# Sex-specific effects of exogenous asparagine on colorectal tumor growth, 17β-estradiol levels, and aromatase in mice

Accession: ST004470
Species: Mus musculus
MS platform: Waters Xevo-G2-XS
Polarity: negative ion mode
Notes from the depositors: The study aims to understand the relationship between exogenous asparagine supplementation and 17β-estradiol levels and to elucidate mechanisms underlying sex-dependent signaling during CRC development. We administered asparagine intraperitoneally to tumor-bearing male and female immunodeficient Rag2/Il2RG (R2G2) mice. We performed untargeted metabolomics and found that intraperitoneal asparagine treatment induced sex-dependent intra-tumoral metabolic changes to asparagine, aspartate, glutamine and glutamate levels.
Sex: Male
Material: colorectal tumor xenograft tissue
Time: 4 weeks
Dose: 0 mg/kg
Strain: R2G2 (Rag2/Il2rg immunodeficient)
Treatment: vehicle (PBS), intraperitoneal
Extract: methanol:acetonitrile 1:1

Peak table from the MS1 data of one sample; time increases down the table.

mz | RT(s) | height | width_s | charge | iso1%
686.476 | 146 | 1.1e4 | 5 | 1 | 39
750.532 | 146 | 1.7e5 | 5 | 1 | 33
690.506 | 146 | 2.9e4 | 5 | 1 | 35
746.557 | 146 | 1.6e4 | 8 | 1 | 24
688.490 | 147 | 5.4e4 | 5 | 1 | 35
702.539 | 147 | 2.7e4 | 11 | 1 | 30
730.565 | 148 | 1.0e4 | 13 | - | -
723.495 | 148 | 1.6e4 | 4 | - | -
128.016 | 148 | 8.9e3 | 7 | - | -
756.585 | 148 | 8.3e3 | 17 | - | -
555.272 | 149 | 1.7e4 | 2 | 1 | 29
711.475 | 149 | 1.0e4 | 8 | 2 | 71
724.489 | 149 | 1.7e4 | 6 | 2 | 69
511.303 | 150 | 3.7e4 | 2 | 1 | 23
974.612 | 150 | 1.2e4 | 3 | 1 | 42
948.594 | 150 | 9.2e3 | 3 | 1 | 54
509.287 | 151 | 6.0e4 | 2 | 1 | 21
986.608 | 151 | 5.6e4 | 3 | 1 | 48
960.592 | 151 | 3.8e4 | 4 | 1 | 47
988.622 | 151 | 3.4e4 | 4 | 1 | 43
1002.639 | 151 | 2.6e4 | 3 | 1 | 50
944.595 | 151 | 2.3e4 | 4 | 1 | 51
976.622 | 151 | 2.1e4 | 3 | 1 | 51
124.990 | 151 | 2.0e4 | 5 | - | -
306.055 | 151 | 2.0e4 | 3 | 1 | 11
958.575 | 151 | 1.6e4 | 3 | 1 | 55
1000.629 | 151 | 1.3e4 | 3 | 1 | 53
984.589 | 151 | 1.1e4 | 4 | 1 | 59
117.055 | 151 | 1.1e4 | 6 | - | -
405.115 | 151 | 2.8e4 | 3 | 1 | 16
361.124 | 151 | 2.8e4 | 3 | 1 | 16
161.007 | 151 | 1.5e4 | 8 | 1 | 6
331.077 | 151 | 1.5e4 | 3 | 1 | 17
401.119 | 151 | 1.1e4 | 3 | - | -
122.974 | 151 | 1.1e4 | 6 | - | -
972.624 | 151 | 9.4e3 | 4 | 1 | 46
487.132 | 152 | 4.1e5 | 3 | 1 | 15
289.065 | 152 | 2.6e4 | 3 | 1 | 10
509.111 | 152 | 2.4e4 | 3 | 1 | 18
753.181 | 152 | 9.0e3 | 3 | 1 | 31
243.062 | 152 | 2.0e6 | 5 | 1 | 8
200.055 | 152 | 1.1e5 | 4 | 1 | 8
243.343 | 152 | 3.6e4 | 4 | - | -
507.272 | 152 | 2.2e4 | 2 | 1 | 23
153.029 | 152 | 9.7e3 | 4 | - | -
110.023 | 152 | 1.3e4 | 4 | - | -
483.271 | 153 | 3.9e4 | 2 | 1 | 20
1038.612 | 154 | 8.7e3 | 4 | 1 | 58
768.532 | 154 | 1.4e4 | 8 | 1 | 41
134.046 | 155 | 3.1e4 | 9 | - | -
523.107 | 156 | 2.4e4 | 4 | 1 | 20
281.206 | 156 | 3.6e4 | 5 | - | -
794.544 | 156 | 2.0e4 | 8 | 1 | 41
281.337 | 156 | 8.1e3 | 4 | - | -
279.040 | 156 | 2.3e6 | 6 | 1 | 9
282.038 | 156 | 5.0e4 | 7 | 1 | 15
279.342 | 156 | 4.4e4 | 1 | - | -
111.019 | 156 | 2.8e4 | 9 | 1 | 5
281.340 | 156 | 9.0e3 | 3 | - | -
792.531 | 156 | 8.3e3 | 8 | - | -
396.070 | 157 | 1.4e4 | 4 | 1 | 15
92.025 | 159 | 3.3e4 | 5 | 1 | 4
171.006 | 159 | 1.9e4 | 4 | 1 | 7
135.029 | 159 | 9.5e5 | 5 | 1 | 4
302.067 | 161 | 3.1e5 | 4 | 1 | 9
166.017 | 161 | 2.0e4 | 17 | - | -
236.090 | 163 | 8.3e3 | 3 | - | -
1185.734 | 163 | 8.0e3 | 4 | 1 | 75
192.065 | 167 | 2.8e4 | 2 | 1 | 11
845.629 | 168 | 1.5e4 | 4 | 1 | 49
849.653 | 168 | 1.4e4 | 15 | 1 | 40
847.643 | 168 | 2.8e4 | 5 | 1 | 48
797.650 | 168 | 9.2e3 | 5 | 1 | 53
689.555 | 169 | 1.3e4 | 8 | 1 | 40
741.549 | 169 | 1.1e4 | 5 | 1 | 44
740.549 | 170 | 1.3e4 | 5 | - | -
737.536 | 172 | 1.2e5 | 3 | 1 | 35
735.521 | 172 | 1.4e4 | 3 | 1 | 44
152.003 | 173 | 9.7e5 | 2 | 1 | 3
153.996 | 173 | 2.5e4 | 2 | - | -
106.979 | 173 | 9.0e3 | 2 | - | -
854.568 | 173 | 2.8e4 | 2 | 1 | 44
685.528 | 173 | 1.8e4 | 3 | 1 | 37
747.564 | 174 | 2.3e5 | 3 | 1 | 37
687.545 | 174 | 1.3e5 | 3 | 1 | 32
745.549 | 174 | 2.9e4 | 3 | 1 | 39
761.579 | 174 | 1.2e5 | 3 | 1 | 38
759.564 | 174 | 1.7e4 | 3 | 1 | 39
546.392 | 174 | 1.6e4 | 4 | 1 | 31
719.531 | 176 | 9.1e3 | 3 | 1 | 42
518.360 | 176 | 1.4e4 | 3 | 1 | 28
241.046 | 176 | 1.4e4 | 2 | - | -
492.344 | 177 | 1.3e4 | 3 | 1 | 27
158.081 | 178 | 2.0e4 | 6 | 1 | 9
490.328 | 178 | 2.0e4 | 3 | 1 | 26
374.173 | 178 | 1.1e4 | 3 | 1 | 19
580.360 | 178 | 1.0e4 | 3 | 1 | 31
566.345 | 179 | 1.6e4 | 3 | 1 | 30
524.335 | 179 | 1.1e4 | 3 | 1 | 26
488.312 | 179 | 9.0e3 | 3 | 1 | 28
464.313 | 179 | 1.4e5 | 3 | 1 | 19
909.546 | 180 | 2.3e4 | 3 | 1 | 51
911.562 | 180 | 1.4e4 | 4 | 1 | 40
462.299 | 180 | 3.8e5 | 3 | 1 | 18
810.527 | 180 | 2.2e4 | 5 | 1 | 45
564.328 | 180 | 1.2e4 | 3 | 1 | 28
885.549 | 181 | 5.7e5 | 4 | 1 | 42
883.531 | 181 | 7.3e4 | 3 | 1 | 45
885.848 | 181 | 1.3e4 | 2 | - | -
540.328 | 181 | 8.9e3 | 3 | 1 | 27
913.578 | 182 | 1.1e4 | 5 | 1 | 50
881.515 | 182 | 1.1e4 | 3 | 1 | 52
460.281 | 182 | 1.7e4 | 3 | 1 | 23
436.283 | 183 | 6.0e5 | 3 | 1 | 15
857.515 | 183 | 7.1e4 | 3 | 1 | 41
478.292 | 183 | 2.3e4 | 3 | 1 | 25
588.329 | 183 | 1.2e4 | 3 | 1 | 31
602.344 | 183 | 9.7e3 | 3 | 1 | 32
889.575 | 184 | 2.2e4 | 7 | 1 | 37
176.036 | 184 | 1.2e4 | 3 | 1 | 8
568.360 | 184 | 7.1e4 | 3 | 1 | 24
582.375 | 184 | 4.9e4 | 3 | 1 | 26
508.339 | 184 | 2.9e4 | 3 | 1 | 21
580.360 | 185 | 9.5e4 | 3 | 1 | 24
786.528 | 185 | 6.0e4 | 9 | 1 | 41
859.531 | 185 | 3.7e4 | 4 | 1 | 41
476.277 | 185 | 8.6e3 | 3 | 1 | 26
566.347 | 185 | 1.4e5 | 3 | 1 | 22
506.324 | 185 | 5.4e4 | 3 | 1 | 24
861.549 | 185 | 1.5e5 | 4 | 1 | 38
788.540 | 185 | 4.6e4 | 13 | - | -
863.561 | 186 | 5.7e4 | 6 | 1 | 34
578.344 | 186 | 3.9e4 | 3 | 1 | 27
564.330 | 186 | 5.8e4 | 3 | 1 | 25
789.544 | 186 | 1.7e4 | 14 | 1 | 27
833.516 | 187 | 7.0e4 | 3 | 1 | 45
504.308 | 187 | 2.8e4 | 3 | 1 | 24
524.276 | 187 | 2.6e4 | 3 | 1 | 27
835.532 | 187 | 8.0e4 | 4 | 1 | 40
760.510 | 187 | 1.4e4 | 10 | 1 | 41
540.330 | 187 | 2.3e5 | 3 | 1 | 18
554.346 | 187 | 1.6e5 | 3 | 1 | 22
190.053 | 187 | 4.2e4 | 4 | 1 | 8
923.505 | 188 | 1.3e4 | 3 | 1 | 46
500.277 | 188 | 4.6e4 | 3 | 1 | 24
501.278 | 188 | 1.1e4 | 3 | 1 | 49
552.329 | 188 | 1.7e4 | 3 | 1 | 27
807.500 | 188 | 1.6e4 | 3 | 1 | 48
975.638 | 188 | 9.4e3 | 2 | 1 | 50
480.309 | 189 | 4.9e5 | 3 | 1 | 17
538.314 | 189 | 2.3e4 | 3 | 1 | 26
973.623 | 189 | 9.1e3 | 3 | 1 | 45
959.606 | 189 | 1.3e4 | 2 | 1 | 45
283.260 | 189 | 8.0e3 | 3 | 1 | 17
478.292 | 190 | 6.7e5 | 3 | 1 | 17
281.247 | 190 | 1.2e4 | 4 | - | -
957.588 | 190 | 8.9e3 | 3 | 1 | 63
476.276 | 191 | 8.5e4 | 3 | 1 | 21
466.327 | 192 | 1.1e4 | 3 | 1 | 27
452.277 | 192 | 1.7e5 | 3 | 1 | 17
464.313 | 193 | 1.0e4 | 3 | 1 | 31
450.262 | 193 | 5.2e4 | 3 | 1 | 19
438.296 | 195 | 1.6e4 | 3 | 1 | 23
151.025 | 196 | 1.7e5 | 6 | 1 | 5
190.016 | 200 | 9.8e3 | 3 | 1 | 17
535.153 | 203 | 6.0e4 | 4 | 1 | 21
135.029 | 203 | 2.1e4 | 5 | 1 | 7
1071.313 | 203 | 9.1e3 | 6 | 1 | 49
267.074 | 204 | 9.9e5 | 5 | 1 | 9
803.232 | 204 | 1.7e4 | 5 | 1 | 34
267.365 | 204 | 1.3e4 | 3 | - | -
557.134 | 207 | 8.3e3 | 13 | 1 | 27
89.023 | 212 | 2.1e4 | 6 | 1 | 4
187.042 | 212 | 2.8e5 | 9 | 1 | 5
186.044 | 212 | 5.0e4 | 10 | - | -
221.011 | 212 | 1.3e4 | 7 | - | -
201.056 | 219 | 2.3e4 | 4 | - | -
189.038 | 222 | 1.1e4 | 3 | 1 | 9
167.012 | 230 | 5.7e4 | 3 | 1 | 4
124.005 | 230 | 1.8e4 | 3 | 1 | 4
524.297 | 230 | 9.4e4 | 3 | 1 | 21
522.281 | 231 | 1.6e4 | 3 | 1 | 27
619.287 | 235 | 1.9e4 | 3 | 1 | 28
599.319 | 236 | 9.0e4 | 3 | 1 | 22
597.302 | 237 | 1.7e4 | 3 | 1 | 29
571.284 | 240 | 1.0e4 | 3 | 1 | 28
119.033 | 242 | 9.9e3 | 12 | - | -
283.077 | 244 | 1.3e4 | 7 | - | -
256.057 | 245 | 1.0e4 | 7 | 1 | 11
164.070 | 247 | 5.1e4 | 8 | 1 | 9
203.081 | 248 | 9.8e3 | 6 | 1 | 12
282.083 | 248 | 8.6e4 | 5 | - | -
283.081 | 248 | 1.2e4 | 6 | - | -
130.086 | 253 | 6.7e4 | 5 | 1 | 6
351.174 | 253 | 8.6e3 | 4 | 1 | 17
218.102 | 258 | 7.4e4 | 3 | 1 | 9
439.191 | 258 | 8.7e3 | 4 | 1 | 22
381.149 | 259 | 1.3e4 | 5 | 1 | 17
160.060 | 259 | 3.2e4 | 5 | 1 | 7
385.160 | 261 | 1.7e4 | 5 | 1 | 19
